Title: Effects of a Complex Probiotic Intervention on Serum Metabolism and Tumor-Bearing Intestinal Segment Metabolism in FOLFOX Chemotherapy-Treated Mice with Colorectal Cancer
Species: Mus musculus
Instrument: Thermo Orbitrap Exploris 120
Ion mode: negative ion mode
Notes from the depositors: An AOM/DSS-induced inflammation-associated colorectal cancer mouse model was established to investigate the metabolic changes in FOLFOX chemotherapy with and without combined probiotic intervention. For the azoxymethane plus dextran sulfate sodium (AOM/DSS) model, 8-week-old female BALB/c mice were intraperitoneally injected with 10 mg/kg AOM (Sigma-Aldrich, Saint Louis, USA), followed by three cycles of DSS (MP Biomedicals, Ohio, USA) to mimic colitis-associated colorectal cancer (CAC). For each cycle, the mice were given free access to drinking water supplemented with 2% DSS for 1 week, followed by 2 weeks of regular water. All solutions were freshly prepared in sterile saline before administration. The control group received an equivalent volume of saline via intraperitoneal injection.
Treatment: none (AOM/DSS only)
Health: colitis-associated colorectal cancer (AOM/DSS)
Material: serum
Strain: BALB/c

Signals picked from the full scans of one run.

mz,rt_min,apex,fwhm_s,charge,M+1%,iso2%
1052.512,1.59,2.0e5,21,-,-,-
942.261,1.59,1.4e5,4,-,-,-
827.582,1.59,1.2e5,7,-,-,-
517.322,1.59,1.2e5,5,-,-,-
94.405,1.59,1.0e5,4,-,-,-
930.759,1.60,3.0e5,23,-,-,-
315.208,1.60,2.6e5,25,-,-,-
1012.014,1.60,2.0e5,27,-,-,-
167.033,1.60,1.7e5,4,-,-,-
782.005,1.60,1.3e5,23,-,-,-
1018.339,1.60,1.1e5,8,-,-,-
94.070,1.60,1.0e5,5,-,-,-
869.672,1.60,8.4e4,3,-,-,-
978.679,1.61,4.1e5,29,-,-,-
892.005,1.61,2.0e5,27,-,-,-
928.761,1.61,1.5e5,28,-,-,-
1144.269,1.61,1.5e5,26,-,-,-
785.500,1.61,1.4e5,6,-,-,-
770.750,1.61,1.0e5,6,-,-,-
739.551,1.62,1.2e6,7,1,45,-
946.006,1.62,8.0e5,29,2,74,-
1034.345,1.62,3.4e5,30,-,-,-
784.002,1.62,2.7e5,29,-,-,-
1010.760,1.62,2.5e5,13,2,93,-
1107.012,1.62,2.0e5,23,-,-,-
106.922,1.62,1.2e5,28,-,-,-
1081.507,1.62,1.1e5,5,-,-,-
929.759,1.63,2.4e5,26,-,-,-
1012.759,1.63,2.2e5,28,1,58,-
1104.517,1.63,1.8e5,27,-,-,-
497.657,1.63,1.6e5,6,-,-,-
551.992,1.63,1.4e5,6,-,-,-
1187.017,1.63,1.1e5,6,-,-,-
1184.019,1.63,1.1e5,5,-,-,-
1079.263,1.63,1.0e5,5,-,-,-
317.224,1.65,2.6e5,24,-,-,-
1051.512,1.65,2.5e5,27,-,-,-
1064.763,1.65,1.8e5,27,-,-,-
1033.343,1.65,9.8e4,5,-,-,-
319.239,1.66,1.8e5,20,-,-,-
